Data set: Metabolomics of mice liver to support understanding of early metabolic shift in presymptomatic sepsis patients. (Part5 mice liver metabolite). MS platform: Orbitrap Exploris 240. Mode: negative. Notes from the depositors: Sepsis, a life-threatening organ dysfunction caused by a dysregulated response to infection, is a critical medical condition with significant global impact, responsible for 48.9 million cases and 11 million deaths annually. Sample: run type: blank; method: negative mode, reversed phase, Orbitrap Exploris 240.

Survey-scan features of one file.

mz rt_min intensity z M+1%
541.824 13.30 3.5e4 - -
306.924 13.30 3.5e4 - -
474.780 13.30 2.9e4 - -
235.888 13.30 2.4e4 - -
188.888 13.31 5.3e4 - -
327.831 13.31 4.4e4 - -
450.843 13.31 3.4e4 - -
355.849 13.31 3.3e4 - -
187.098 13.31 2.8e4 - -
793.691 13.32 4.4e4 - -
214.880 13.32 3.4e4 - -
340.203 13.32 3.3e4 - -
146.942 13.32 2.7e4 - -
335.881 13.32 2.5e4 - -
477.778 13.32 2.5e4 - -
151.884 13.33 4.6e4 - -
193.997 13.33 4.4e4 - -
228.897 13.33 3.6e4 - -
790.696 13.33 3.1e4 - -
236.879 13.33 3.0e4 - -
455.787 13.33 2.9e4 - -
673.706 13.33 2.8e4 - -
525.772 13.33 2.7e4 - -
155.897 13.34 3.7e4 - -
385.164 13.34 2.9e4 - -
330.899 13.34 2.8e4 - -
433.871 13.35 3.7e4 - -
398.887 13.35 3.1e4 - -
261.900 13.35 3.0e4 - -
191.932 13.36 4.5e4 - -
432.182 13.36 3.1e4 - -
276.896 13.36 3.1e4 - -
328.891 13.36 2.7e4 - -
224.888 13.36 2.6e4 - -
187.873 13.37 3.4e4 - -
598.854 13.37 3.2e4 - -
466.796 13.37 2.6e4 - -
102.933 13.38 6.6e4 - -
591.762 13.38 3.2e4 - -
154.974 13.38 3.2e4 - -
218.868 13.40 2.7e4 - -
275.879 13.40 2.6e4 - -
497.813 13.40 2.3e4 - -
624.707 13.41 5.3e4 - -
407.879 13.41 4.2e4 - -
288.936 13.41 3.9e4 - -
669.749 13.41 3.8e4 - -
463.890 13.41 3.7e4 - -
556.720 13.41 3.7e4 - -
333.865 13.41 3.1e4 - -
553.876 13.41 2.3e4 - -
231.871 13.42 3.5e4 - -
290.890 13.42 3.4e4 - -
327.906 13.42 3.3e4 - -
454.135 13.42 3.0e4 - -
557.813 13.42 2.9e4 - -
172.894 13.42 2.9e4 - -
182.902 13.43 4.1e4 - -
306.908 13.43 2.8e4 - -
201.866 13.44 5.9e4 - -
544.819 13.44 4.4e4 - -
343.893 13.44 3.2e4 - -
667.704 13.45 4.3e4 - -
517.779 13.45 3.9e4 - -
187.098 13.45 3.4e4 - -
507.876 13.45 3.3e4 - -
325.907 13.46 3.3e4 - -
284.878 13.46 3.2e4 - -
114.949 13.46 3.0e4 - -
324.846 13.46 2.8e4 - -
250.899 13.46 2.4e4 - -
349.903 13.47 4.3e4 - -
393.894 13.47 4.2e4 - -
181.907 13.47 3.8e4 - -
522.776 13.47 3.6e4 - -
208.977 13.47 3.0e4 - -
134.988 13.47 2.9e4 - -
495.790 13.47 2.8e4 - -
492.795 13.47 2.8e4 - -
191.843 13.47 2.3e4 - -
641.777 13.48 3.2e4 - -
178.904 13.49 3.3e4 - -
624.754 13.51 4.1e4 - -
168.836 13.51 3.8e4 - -
155.897 13.51 3.7e4 - -
333.864 13.51 3.3e4 - -
493.819 13.51 3.3e4 - -
146.942 13.51 3.2e4 - -
318.798 13.51 2.9e4 - -
576.863 13.52 4.7e4 - -
218.952 13.52 4.7e4 - -
437.814 13.52 3.7e4 - -
679.705 13.52 3.7e4 - -
321.872 13.52 3.5e4 - -
260.902 13.52 3.2e4 - -
180.919 13.52 2.9e4 - -
261.881 13.52 2.5e4 - -
518.831 13.53 6.0e4 - -
233.890 13.53 4.4e4 - -
130.984 13.53 3.7e4 - -
147.939 13.53 3.6e4 - -
372.901 13.53 3.6e4 - -
418.846 13.53 3.5e4 - -
166.994 13.53 3.4e4 - -
539.826 13.53 3.4e4 - -
204.974 13.53 3.0e4 - -
582.881 13.53 2.7e4 - -
141.936 13.54 4.8e4 - -
464.163 13.54 4.5e4 - -
199.887 13.54 3.8e4 - -
344.864 13.54 3.3e4 - -
154.974 13.54 3.2e4 - -
276.896 13.54 3.2e4 - -
654.721 13.54 3.1e4 - -
318.891 13.54 3.0e4 - -
860.677 13.54 3.0e4 - -
193.997 13.54 2.9e4 - -
388.890 13.54 2.5e4 - -
102.933 13.56 8.3e4 - -
176.949 13.57 6.0e4 - -
500.784 13.57 4.5e4 - -
218.868 13.57 4.3e4 - -
369.877 13.57 4.0e4 - -
101.981 13.57 3.5e4 - -
189.940 13.57 3.2e4 - -
557.871 13.58 5.4e4 - -
384.874 13.58 5.1e4 - -
611.717 13.58 3.9e4 - -
525.771 13.58 3.5e4 - -
259.872 13.58 2.8e4 - -
488.808 13.58 2.4e4 - -
231.871 13.59 4.5e4 - -
260.981 13.59 3.1e4 - -
496.790 13.60 5.5e4 - -
142.929 13.60 5.1e4 - -
157.863 13.60 5.0e4 - -
292.883 13.60 4.5e4 - -
86.947 13.60 4.3e4 - -
171.947 13.60 4.3e4 - -
260.917 13.60 4.2e4 - -
624.707 13.60 4.1e4 - -
312.837 13.60 3.9e4 - -
174.951 13.60 3.7e4 - -
527.808 13.60 3.5e4 - -
117.000 13.60 3.0e4 - -
657.717 13.62 4.3e4 - -
327.831 13.62 3.9e4 - -
617.767 13.62 3.5e4 - -
191.936 13.62 3.4e4 - -
414.851 13.62 3.4e4 - -
290.890 13.62 3.2e4 - -
168.836 13.62 3.1e4 - -
208.977 13.62 3.1e4 - -
309.857 13.63 5.0e4 - -
220.945 13.63 3.6e4 - -
190.923 13.63 3.2e4 - -
324.846 13.63 3.1e4 - -
523.814 13.63 2.8e4 - -
349.867 13.64 5.7e4 - -
673.705 13.64 3.5e4 - -
256.921 13.64 2.7e4 - -
151.884 13.65 5.4e4 - -
489.826 13.65 4.6e4 - -
174.961 13.65 2.9e4 - -
131.935 13.66 3.0e4 - -
538.826 13.66 2.7e4 - -
235.827 13.67 5.7e4 - -
251.915 13.67 5.2e4 - -
367.877 13.67 4.9e4 - -
342.825 13.67 4.8e4 - -
561.865 13.67 4.7e4 - -
244.884 13.67 4.6e4 - -
246.908 13.67 3.8e4 - -
287.939 13.67 3.8e4 - -
210.867 13.67 3.6e4 - -
199.851 13.67 3.5e4 - -
417.849 13.67 3.2e4 - -
512.830 13.67 2.7e4 - -
166.994 13.68 3.9e4 - -
667.703 13.68 3.5e4 - -
167.923 13.68 3.2e4 - -
147.942 13.68 3.1e4 - -
156.913 13.68 2.9e4 - -
138.899 13.68 2.8e4 - -
672.780 13.69 4.7e4 - -
522.776 13.69 4.5e4 - -
324.835 13.69 4.4e4 - -
274.960 13.69 4.2e4 - -
318.798 13.69 3.6e4 - -
336.846 13.69 2.9e4 - -
165.894 13.69 2.9e4 - -
135.895 13.69 2.6e4 - -
102.934 13.70 9.2e4 - -
228.897 13.70 4.8e4 - -
178.961 13.70 4.2e4 - -
262.858 13.70 4.2e4 - -
418.846 13.70 3.9e4 - -
325.907 13.70 3.7e4 - -
203.074 13.70 3.6e4 - -
393.894 13.70 3.4e4 - -
790.696 13.70 2.8e4 - -
289.895 13.71 4.6e4 - -
266.896 13.71 4.1e4 - -
191.946 13.71 3.2e4 - -
454.135 13.71 2.8e4 - -
308.864 13.72 4.0e4 - -
463.890 13.72 3.8e4 - -
320.834 13.72 3.6e4 - -
748.726 13.72 2.7e4 - -
123.911 13.74 3.3e4 - -
126.905 13.74 2.9e4 - -
175.962 13.75 7.9e4 - -
526.810 13.75 3.2e4 - -
206.855 13.75 3.0e4 - -
591.761 13.75 2.4e4 - -
557.871 13.76 4.7e4 - -
669.749 13.76 3.5e4 - -
212.921 13.77 5.3e4 - -
230.905 13.77 4.8e4 - -
224.909 13.77 4.6e4 - -
619.767 13.77 3.8e4 - -
468.816 13.77 3.7e4 - -
128.871 13.77 3.5e4 - -
319.890 13.77 3.5e4 - -
259.872 13.77 2.7e4 - -
598.855 13.78 3.4e4 - -
544.819 13.78 3.4e4 - -
450.843 13.78 3.2e4 - -
134.988 13.78 2.7e4 - -
495.792 13.78 2.6e4 - -
292.883 13.78 2.4e4 - -
184.890 13.79 3.9e4 - -
236.920 13.79 3.6e4 - -
156.895 13.79 3.4e4 - -
220.945 13.79 3.0e4 - -
199.887 13.79 2.5e4 - -
398.887 13.79 2.5e4 - -
474.781 13.80 4.0e4 - -
114.949 13.80 3.4e4 - -
159.947 13.80 2.8e4 - -
130.939 13.80 2.7e4 - -
535.806 13.80 2.2e4 - -
462.877 13.81 5.3e4 - -
302.874 13.81 4.5e4 - -
189.940 13.81 3.6e4 - -
204.974 13.81 3.4e4 - -
203.074 13.81 3.2e4 - -
75.009 13.81 3.1e4 - -
215.862 13.81 3.0e4 - -
754.740 13.82 4.6e4 - -
149.004 13.82 4.0e4 - -
342.854 13.82 3.7e4 - -
117.000 13.82 3.6e4 - -
154.974 13.82 3.2e4 - -
191.937 13.82 3.0e4 - -
159.009 13.82 2.9e4 - -
604.792 13.83 5.7e4 - -
355.849 13.83 3.3e4 - -
343.893 13.83 3.1e4 - -
340.203 13.83 3.1e4 - -
692.744 13.83 2.8e4 - -
297.925 13.84 4.4e4 - -
178.904 13.84 3.4e4 - -
237.959 13.84 3.3e4 - -
294.954 13.86 4.7e4 - -
89.941 13.86 4.1e4 - -
417.849 13.86 3.8e4 - -
171.947 13.86 3.5e4 - -
146.943 13.86 3.0e4 - -
246.908 13.86 2.6e4 - -
189.870 13.86 2.2e4 - -
553.876 13.87 3.8e4 - -
228.897 13.87 3.6e4 - -
673.706 13.87 2.8e4 - -
556.720 13.88 3.6e4 - -
493.819 13.88 2.7e4 - -
189.889 13.88 2.6e4 - -
388.890 13.88 2.6e4 - -
407.879 13.89 3.8e4 - -
128.871 13.89 3.5e4 - -
342.825 13.89 3.2e4 - -
220.945 13.89 2.9e4 - -
404.955 13.89 2.8e4 - -
147.939 13.90 4.8e4 - -
437.814 13.90 3.8e4 - -
164.836 13.90 3.6e4 - -
611.717 13.90 3.1e4 - -
181.907 13.91 3.9e4 - -
552.794 13.91 3.8e4 - -
350.858 13.91 3.7e4 - -
230.905 13.91 3.7e4 - -
527.808 13.91 3.7e4 - -
517.779 13.91 3.5e4 - -
556.792 13.91 2.8e4 - -
403.850 13.91 2.8e4 - -
218.868 13.92 3.7e4 - -
250.884 13.92 3.6e4 - -
525.772 13.92 2.9e4 - -
390.872 13.93 5.5e4 - -
320.834 13.93 2.9e4 - -
119.033 13.93 2.2e4 - -
183.856 13.94 9.3e4 - -
312.837 13.94 6.2e4 - -
165.894 13.94 4.7e4 - -
297.864 13.94 4.4e4 - -
284.878 13.94 4.3e4 - -
199.851 13.94 4.0e4 - -
225.798 13.94 3.8e4 - -
174.952 13.94 3.6e4 - -
186.853 13.94 3.4e4 - -
131.935 13.94 3.2e4 - -
131.944 13.94 2.8e4 - -
186.934 13.95 5.2e4 - -
597.790 13.95 3.9e4 - -
227.887 13.95 3.2e4 - -
221.842 13.95 3.2e4 - -
238.858 13.95 3.0e4 - -
181.977 13.97 3.9e4 - -
261.881 13.97 3.9e4 - -
657.717 13.97 3.5e4 - -
234.932 13.97 2.9e4 - -
267.935 13.97 2.2e4 - -
518.831 13.98 3.7e4 - -
617.768 13.98 3.5e4 - -
330.899 13.98 3.0e4 - -
602.765 13.98 2.6e4 - -
418.846 13.99 4.4e4 - -
190.923 13.99 3.3e4 - -
667.704 13.99 3.2e4 - -
167.923 13.99 2.8e4 - -
337.876 13.99 2.8e4 - -
468.817 13.99 2.5e4 - -
576.863 14.00 4.0e4 - -
136.872 14.00 2.9e4 - -
209.928 14.00 2.7e4 - -
407.879 14.00 2.6e4 - -
507.800 14.00 2.6e4 - -
591.763 14.01 4.9e4 - -
611.717 14.01 3.8e4 - -
290.890 14.01 3.5e4 - -
262.858 14.01 3.5e4 - -
123.911 14.01 3.4e4 - -
342.825 14.01 3.3e4 - -
483.792 14.01 2.7e4 - -
141.936 14.01 2.6e4 - -
260.981 14.01 2.6e4 - -
102.934 14.02 8.0e4 - -
212.922 14.02 6.6e4 - -
344.864 14.02 3.2e4 - -
235.827 14.02 3.1e4 - -
342.854 14.03 4.4e4 - -
199.887 14.03 4.3e4 - -
679.705 14.03 4.1e4 - -
557.871 14.03 3.9e4 - -
544.818 14.03 3.6e4 - -
166.994 14.03 3.6e4 - -
481.793 14.03 2.7e4 - -
321.872 14.04 3.2e4 - -
208.977 14.04 3.1e4 - -
333.864 14.04 2.7e4 - -
556.720 14.05 4.2e4 - -
654.721 14.05 3.9e4 - -
641.777 14.05 3.4e4 - -
236.879 14.05 3.2e4 - -
318.798 14.05 3.2e4 - -
493.819 14.05 3.0e4 - -
541.824 14.05 2.5e4 - -
285.853 14.06 5.4e4 - -
362.941 14.06 4.6e4 - -
489.826 14.06 3.9e4 - -
246.908 14.06 3.8e4 - -
673.706 14.06 3.2e4 - -
171.947 14.06 2.8e4 - -
319.890 14.06 2.8e4 - -
306.925 14.07 4.4e4 - -
538.801 14.07 3.4e4 - -
340.203 14.07 3.1e4 - -
417.850 14.07 3.1e4 - -
102.934 14.09 7.1e4 - -
278.890 14.09 4.5e4 - -
328.890 14.09 3.7e4 - -
165.894 14.09 3.5e4 - -
444.879 14.09 3.0e4 - -
206.855 14.10 3.6e4 - -
393.894 14.10 3.5e4 - -
292.883 14.10 3.2e4 - -
748.724 14.10 3.2e4 - -
624.708 14.11 4.5e4 - -
468.816 14.11 3.4e4 - -
336.846 14.11 3.0e4 - -
193.839 14.11 2.9e4 - -
203.074 14.11 2.9e4 - -
778.711 14.11 2.9e4 - -
462.877 14.12 6.4e4 - -
624.755 14.12 4.4e4 - -
535.807 14.12 3.3e4 - -
619.766 14.13 4.7e4 - -
452.923 14.13 4.2e4 - -
234.932 14.13 2.9e4 - -
146.943 14.13 2.5e4 - -
